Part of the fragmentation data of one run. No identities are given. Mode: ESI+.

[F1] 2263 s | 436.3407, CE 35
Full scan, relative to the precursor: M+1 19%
- m=148.8464 h=0.038
- m=278.9269 h=0.025
- m=390.2400 h=0.065
- m=391.0110 h=1.000

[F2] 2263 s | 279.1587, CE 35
- m=149.0080 h=0.291
- m=204.9371 h=1.000
- m=233.0744 h=0.026
- m=243.1570 h=0.024
- m=261.2010 h=0.071

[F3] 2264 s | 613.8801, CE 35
- m=283.7098 h=0.133
- m=356.0842 h=0.157
- m=357.8455 h=0.833
- m=372.8200 h=0.358
- m=567.6824 h=1.000
- m=569.2003 h=0.249
- m=577.5870 h=0.098
- m=584.0293 h=0.225
- m=590.3252 h=0.277
- m=596.2740 h=0.157
- m=598.3552 h=0.462

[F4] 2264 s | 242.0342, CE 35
- m=77.0190 h=0.052
- m=94.9310 h=0.032
- m=96.9810 h=0.185
- m=98.9313 h=0.037
- m=101.0731 h=0.053
- m=104.1332 h=0.084
- m=108.9723 h=0.203
- m=120.9637 h=0.044
- m=123.0970 h=0.160
- m=127.0666 h=0.078
- m=131.1391 h=0.037
- m=134.8709 h=0.037
- m=138.9492 h=0.204
- m=149.0902 h=0.265
- m=150.1853 h=0.034
- m=157.1300 h=0.117
- m=159.1099 h=0.073
- m=165.1025 h=0.104
- m=170.8850 h=0.134
- m=182.0115 h=0.055
- m=185.0182 h=0.088
- m=197.0837 h=0.063
- m=199.1102 h=0.047
- m=200.8392 h=1.000
- m=214.1100 h=0.034
- m=223.0698 h=0.394
- m=224.1253 h=0.781
- m=225.2377 h=0.414

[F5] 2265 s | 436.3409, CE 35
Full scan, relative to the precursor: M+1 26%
- m=148.9720 h=0.045
- m=391.0338 h=1.000

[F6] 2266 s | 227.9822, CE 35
- m=186.9042 h=1.000
- m=209.0485 h=0.105
- m=210.0570 h=0.120
- m=211.1191 h=0.027

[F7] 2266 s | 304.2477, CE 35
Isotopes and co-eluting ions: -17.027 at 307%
- m=101.0136 h=0.037
- m=119.9587 h=0.028
- m=129.8862 h=0.055
- m=141.1383 h=0.044
- m=172.1555 h=0.101
- m=175.2010 h=0.028
- m=182.9883 h=0.138
- m=199.0708 h=0.037
- m=200.1913 h=0.077
- m=209.0788 h=0.029
- m=218.8700 h=0.128
- m=227.9892 h=0.089
- m=231.9477 h=0.030
- m=241.0522 h=0.300
- m=244.2496 h=0.041
- m=245.1395 h=0.036
- m=255.8801 h=0.022
- m=258.2610 h=0.164
- m=259.1923 h=0.196
- m=262.9143 h=0.559
- m=264.0124 h=0.064
- m=268.2195 h=0.043
- m=276.0420 h=0.057
- m=280.8797 h=0.092
- m=285.9789 h=0.546
- m=286.8553 h=1.000
- m=296.2166 h=0.062

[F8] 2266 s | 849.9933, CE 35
- m=619.9063 h=1.000
- m=841.7158 h=0.490

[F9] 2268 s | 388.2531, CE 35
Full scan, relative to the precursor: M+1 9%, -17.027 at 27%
- m=371.1533 h=1.000

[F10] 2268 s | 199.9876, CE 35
- m=68.9466 h=0.023
- m=82.9931 h=0.027
- m=111.0947 h=0.025
- m=158.9404 h=1.000
- m=182.0511 h=0.079
- m=183.0724 h=0.053

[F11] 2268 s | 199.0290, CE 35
- m=67.0491 h=0.220
- m=68.9239 h=0.430
- m=70.9948 h=0.153
- m=72.0423 h=0.218
- m=78.9571 h=0.293
- m=80.9036 h=0.447
- m=82.9779 h=0.974
- m=84.0097 h=0.104
- m=86.0157 h=0.204
- m=92.9278 h=0.411
- m=94.9828 h=0.515
- m=95.9281 h=0.099
- m=97.0628 h=1.000
- m=100.0459 h=0.468
- m=107.0827 h=0.629
- m=109.0572 h=0.136
- m=111.0276 h=0.796
- m=114.0979 h=0.296
- m=121.0916 h=0.664
- m=124.0766 h=0.104
- m=125.0658 h=0.321
- m=128.0122 h=0.317
- m=135.1214 h=0.236
- m=156.0712 h=0.139
- m=157.9414 h=0.906
- m=163.1652 h=0.353
- m=180.2279 h=0.167
- m=181.0234 h=0.525

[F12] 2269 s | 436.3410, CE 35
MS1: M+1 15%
- m=149.1183 h=0.023
- m=262.2990 h=0.034
- m=363.8890 h=0.053
- m=377.0327 h=0.034
- m=391.1999 h=0.214
- m=392.0081 h=1.000
- m=419.2481 h=0.033

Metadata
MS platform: LTQ-FT (Thermo Fisher Scientific)
Sample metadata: a blank or control run
Dataset: LC-MS analysis of parsley
